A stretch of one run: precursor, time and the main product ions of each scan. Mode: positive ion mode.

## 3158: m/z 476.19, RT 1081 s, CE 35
mz = { 313.75 };
I = { 100 };

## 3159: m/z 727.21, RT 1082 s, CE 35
mz = { 278.71, 286.74, 287.76, 419.81, 432.82, 433.77, 448.65, 449.76, 580.63, 581.64, 594.76, 595.71 };
I = { 4, 91, 75, 5, 6, 6, 10, 19, 4, 16, 42, 100 };

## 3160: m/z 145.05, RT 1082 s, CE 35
mz = { 144.76 };
I = { 100 };

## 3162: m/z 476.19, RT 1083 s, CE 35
mz = { 313.78 };
I = { 100 };

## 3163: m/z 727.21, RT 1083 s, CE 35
mz = { 278.75, 286.66, 432.71, 448.77, 580.72, 594.58 };
I = { 5, 100, 7, 21, 11, 80 };

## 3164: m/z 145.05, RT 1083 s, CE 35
mz = { 144.61 };
I = { 100 };

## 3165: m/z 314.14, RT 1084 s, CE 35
mz = { 313.82 };
I = { 100 };

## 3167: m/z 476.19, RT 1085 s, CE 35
mz = { 313.80 };
I = { 100 };

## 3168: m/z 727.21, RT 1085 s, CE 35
mz = { 278.74, 286.72, 418.75, 432.66, 448.69, 580.64, 594.59 };
I = { 4, 100, 5, 6, 21, 10, 79 };

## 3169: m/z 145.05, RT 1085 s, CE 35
mz = { 70.95 };
I = { 100 };

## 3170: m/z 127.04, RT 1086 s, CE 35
mz = { 114.88, 117.86, 126.66 };
I = { 1, 1, 100 };

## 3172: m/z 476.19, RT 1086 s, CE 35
mz = { 313.85 };
I = { 100 };

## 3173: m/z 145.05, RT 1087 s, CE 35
mz = { 98.91, 144.78 };
I = { 1, 100 };

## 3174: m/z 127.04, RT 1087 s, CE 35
mz = { 126.72 };
I = { 100 };

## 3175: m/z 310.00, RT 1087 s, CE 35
mz = { 309.70 };
I = { 100 };

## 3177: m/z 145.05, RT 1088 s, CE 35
mz = { 144.63 };
I = { 100 };

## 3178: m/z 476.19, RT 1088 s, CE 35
mz = { 313.79 };
I = { 100 };

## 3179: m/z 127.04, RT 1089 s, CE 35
mz = { 114.91, 126.75 };
I = { 1, 100 };

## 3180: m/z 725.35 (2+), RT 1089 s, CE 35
mz = { 294.74, 324.47, 456.46, 457.30, 473.17, 618.02, 634.36, 635.23, 715.35, 725.09, 814.02, 815.04, 976.07, 977.06 };
I = { 24, 8, 14, 4, 5, 4, 4, 7, 6, 7, 41, 11, 100, 37 };

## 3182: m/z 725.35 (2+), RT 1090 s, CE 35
mz = { 294.77, 324.02, 324.71, 456.52, 553.70, 562.54, 649.67, 725.29, 813.93, 814.99, 975.90, 977.05 };
I = { 15, 5, 5, 16, 5, 5, 7, 5, 23, 9, 100, 21 };

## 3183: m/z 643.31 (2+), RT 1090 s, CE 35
mz = { 294.78, 410.08, 456.26, 457.03, 469.91, 470.99, 552.51, 553.38, 625.02, 642.93, 811.13, 811.85, 812.86 };
I = { 19, 6, 23, 9, 12, 6, 9, 8, 4, 55, 8, 100, 68 };

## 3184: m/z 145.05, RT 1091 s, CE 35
mz = { 144.61 };
I = { 100 };

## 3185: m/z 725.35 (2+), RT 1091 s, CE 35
mz = { 294.60, 324.57, 455.74, 456.49, 457.53, 486.50, 554.34, 563.07, 618.08, 635.10, 716.14, 813.87, 814.92, 975.91, 976.98, 1108.69 };
I = { 23, 14, 6, 26, 7, 4, 7, 8, 6, 10, 7, 26, 21, 75, 100, 4 };

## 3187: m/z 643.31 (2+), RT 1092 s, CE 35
mz = { 294.55, 324.72, 410.10, 456.37, 469.81, 552.71, 567.76, 643.07, 811.70, 812.91 };
I = { 9, 5, 5, 21, 9, 7, 6, 31, 100, 46 };

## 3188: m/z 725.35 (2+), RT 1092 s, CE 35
mz = { 294.73, 324.62, 455.86, 456.61, 553.79, 618.15, 634.06, 650.94, 813.84, 814.75, 975.91, 976.96, 1108.12 };
I = { 14, 5, 5, 12, 5, 4, 6, 5, 30, 5, 100, 25, 4 };

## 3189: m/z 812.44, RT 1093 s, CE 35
mz = { 572.06, 631.82, 803.21, 812.44 };
I = { 14, 100, 7, 6 };

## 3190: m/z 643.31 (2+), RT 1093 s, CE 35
mz = { 294.64, 324.56, 409.95, 410.90, 456.33, 457.53, 469.89, 470.89, 553.13, 642.92, 811.82, 812.82 };
I = { 20, 6, 5, 4, 19, 8, 7, 6, 14, 5, 62, 100 };

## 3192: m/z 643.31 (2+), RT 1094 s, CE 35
mz = { 294.56, 324.69, 409.95, 411.16, 455.74, 456.43, 457.46, 470.03, 552.96, 625.00, 626.03, 634.37, 811.19, 811.82, 812.95 };
I = { 15, 6, 7, 8, 4, 29, 6, 15, 6, 9, 7, 5, 7, 99, 100 };

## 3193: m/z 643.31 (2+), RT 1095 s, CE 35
mz = { 294.77, 295.69, 324.63, 409.93, 411.15, 456.40, 457.58, 469.90, 470.94, 486.53, 553.01, 642.98, 811.82, 812.83 };
I = { 13, 4, 5, 5, 5, 21, 8, 7, 6, 5, 11, 6, 66, 100 };

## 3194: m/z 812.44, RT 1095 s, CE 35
mz = { 572.11, 631.85, 803.16 };
I = { 14, 100, 8 };

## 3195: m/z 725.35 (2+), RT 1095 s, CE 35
mz = { 294.69, 456.48, 554.10, 562.91, 634.78, 660.52, 689.21, 719.12, 813.90, 815.00, 975.94, 976.96 };
I = { 14, 8, 17, 7, 9, 4, 5, 4, 18, 8, 100, 33 };

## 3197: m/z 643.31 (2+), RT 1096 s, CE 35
mz = { 294.59, 324.50, 409.98, 456.22, 457.61, 469.36, 470.14, 553.09, 624.87, 626.01, 632.91, 642.94, 811.96, 812.89 };
I = { 13, 7, 6, 26, 11, 5, 8, 12, 9, 16, 5, 83, 100, 64 };

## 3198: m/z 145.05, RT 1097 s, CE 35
mz = { 144.60 };
I = { 100 };

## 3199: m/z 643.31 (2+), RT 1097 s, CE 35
mz = { 294.59, 324.61, 411.00, 456.02, 456.67, 457.43, 470.07, 470.92, 553.43, 625.85, 642.93, 811.90, 812.81 };
I = { 16, 7, 5, 11, 13, 10, 8, 5, 7, 4, 7, 69, 100 };

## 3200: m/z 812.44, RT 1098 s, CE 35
mz = { 572.04, 631.31, 631.93, 737.78, 802.98, 803.63, 812.74 };
I = { 14, 17, 100, 7, 14, 6, 6 };

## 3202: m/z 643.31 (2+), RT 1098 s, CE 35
mz = { 294.69, 324.63, 411.01, 456.58, 457.70, 469.96, 480.87, 512.47, 553.43, 561.86, 582.45, 598.79, 615.31, 624.89, 625.91, 632.07, 635.14, 640.22, 642.97, 698.11, 811.88, 813.00 };
I = { 11, 2, 2, 8, 3, 6, 5, 2, 5, 2, 3, 2, 4, 11, 24, 2, 3, 3, 100, 2, 20, 32 };

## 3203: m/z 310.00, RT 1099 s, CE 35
mz = { 251.06, 251.93, 255.72, 264.80, 291.77, 309.62 };
I = { 1, 1, 1, 1, 1, 100 };

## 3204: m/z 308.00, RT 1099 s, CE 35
mz = { 140.94, 168.86, 192.89, 193.93, 233.94, 244.79, 254.80, 256.91, 260.20, 262.02, 270.07, 272.14, 272.76, 276.90, 277.80, 287.87, 289.76, 290.72, 307.61 };
I = { 1, 1, 1, 1, 1, 1, 1, 1, 1, 1, 1, 1, 1, 1, 1, 1, 1, 1, 100 };

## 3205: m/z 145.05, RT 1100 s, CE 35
mz = { 144.72 };
I = { 100 };

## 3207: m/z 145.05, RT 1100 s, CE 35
mz = { 144.65 };
I = { 100 };

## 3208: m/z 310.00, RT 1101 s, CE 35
mz = { 110.96, 152.05, 156.84, 168.86, 177.95, 204.86, 208.86, 210.96, 219.79, 228.83, 249.84, 252.05, 263.77, 264.82, 273.90, 274.75, 279.96, 281.74, 292.76, 294.86, 301.31, 309.62 };
I = { 1, 1, 1, 1, 1, 1, 1, 1, 1, 1, 1, 1, 1, 1, 1, 1, 1, 1, 1, 1, 1, 100 };

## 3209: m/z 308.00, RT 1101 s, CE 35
mz = { 126.85, 168.88, 177.90, 196.98, 212.82, 233.85, 248.84, 249.72, 261.73, 263.93, 272.75, 279.79, 280.74, 284.83, 285.91, 292.71, 307.60 };
I = { 1, 1, 1, 1, 1, 1, 1, 1, 1, 1, 1, 1, 1, 1, 1, 1, 100 };

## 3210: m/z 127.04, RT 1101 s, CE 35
mz = { 114.90, 126.76 };
I = { 1, 100 };

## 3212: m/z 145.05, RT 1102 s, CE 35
mz = { 144.73 };
I = { 100 };

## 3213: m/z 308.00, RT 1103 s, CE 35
mz = { 307.69 };
I = { 100 };

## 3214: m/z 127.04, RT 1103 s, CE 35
mz = { 126.62 };
I = { 100 };

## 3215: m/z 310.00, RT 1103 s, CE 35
mz = { 207.11, 211.85, 214.79, 233.83, 249.89, 263.71, 264.83, 281.88, 283.84, 291.28, 291.94, 292.84, 294.21, 304.14, 307.83, 309.61 };
I = { 1, 1, 1, 1, 1, 1, 1, 1, 1, 1, 1, 1, 1, 1, 1, 100 };

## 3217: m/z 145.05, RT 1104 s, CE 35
mz = { 108.86, 144.65 };
I = { 1, 100 };

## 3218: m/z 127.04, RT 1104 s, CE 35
mz = { 126.63 };
I = { 100 };

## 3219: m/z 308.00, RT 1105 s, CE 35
mz = { 217.76, 238.83, 248.84, 254.12, 272.04, 277.85, 289.73, 290.76, 307.63 };
I = { 1, 1, 1, 1, 1, 1, 1, 1, 100 };

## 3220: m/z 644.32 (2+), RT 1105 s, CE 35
mz = { 294.86, 324.68, 411.96, 456.41, 471.90, 515.89, 553.90, 644.05, 813.78, 814.85 };
I = { 8, 6, 5, 22, 8, 11, 8, 11, 100, 33 };

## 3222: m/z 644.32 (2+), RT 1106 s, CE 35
mz = { 294.73, 324.86, 412.04, 455.92, 456.62, 471.91, 487.85, 515.87, 553.77, 562.96, 569.38, 626.44, 634.88, 643.93, 812.96, 813.87, 814.90 };
I = { 18, 4, 6, 12, 14, 10, 4, 20, 11, 4, 6, 4, 6, 20, 5, 100, 78 };

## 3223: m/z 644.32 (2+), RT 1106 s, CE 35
mz = { 294.65, 324.73, 411.96, 412.93, 456.42, 457.51, 471.79, 472.88, 515.91, 553.57, 554.25, 635.06, 643.95, 813.04, 813.82, 814.86 };
I = { 18, 5, 9, 5, 19, 7, 8, 5, 17, 4, 11, 9, 11, 8, 96, 100 };

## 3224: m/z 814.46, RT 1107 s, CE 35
mz = { 574.07, 633.82 };
I = { 13, 100 };

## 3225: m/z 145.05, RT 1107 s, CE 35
mz = { 131.86 };
I = { 100 };

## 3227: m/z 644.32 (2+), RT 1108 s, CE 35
mz = { 294.57, 324.56, 411.96, 455.75, 456.55, 471.94, 553.66, 643.97, 813.79, 814.92 };
I = { 11, 4, 6, 5, 14, 7, 7, 6, 100, 14 };

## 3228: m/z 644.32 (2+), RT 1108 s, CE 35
mz = { 294.55, 324.63, 411.98, 455.78, 456.43, 457.55, 471.85, 472.93, 515.79, 553.62, 554.36, 626.96, 634.06, 635.37, 644.07, 813.26, 813.88, 814.86 };
I = { 17, 8, 7, 8, 18, 11, 9, 5, 22, 4, 10, 4, 4, 7, 18, 13, 98, 100 };

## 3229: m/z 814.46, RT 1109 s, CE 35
mz = { 574.04, 633.86 };
I = { 13, 100 };

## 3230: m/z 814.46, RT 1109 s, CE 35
mz = { 574.28, 575.08, 634.26, 635.00 };
I = { 7, 13, 58, 100 };

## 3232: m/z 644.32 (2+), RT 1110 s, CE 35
mz = { 294.68, 324.69, 411.95, 456.39, 471.92, 554.06, 644.02, 813.30, 813.91, 814.98 };
I = { 12, 5, 9, 22, 6, 9, 6, 26, 100, 24 };

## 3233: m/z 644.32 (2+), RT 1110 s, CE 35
mz = { 294.65, 324.64, 412.00, 413.10, 456.44, 457.43, 471.83, 472.98, 516.01, 553.37, 554.26, 813.82, 814.88 };
I = { 16, 7, 8, 5, 22, 6, 10, 7, 4, 4, 11, 100, 94 };

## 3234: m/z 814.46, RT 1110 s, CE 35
mz = { 574.05, 633.28, 633.91 };
I = { 15, 7, 100 };

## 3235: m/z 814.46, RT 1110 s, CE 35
mz = { 574.00, 575.04, 634.06, 634.98 };
I = { 4, 13, 29, 100 };

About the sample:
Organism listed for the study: Solanum lycopersicum
MS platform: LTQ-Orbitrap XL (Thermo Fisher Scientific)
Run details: dev stage: stage 2 fruit; organism: Solanum lycopersicum; cultivar: Micro-Tom; ecotype: Micro-Tom; tissue: fruit
Data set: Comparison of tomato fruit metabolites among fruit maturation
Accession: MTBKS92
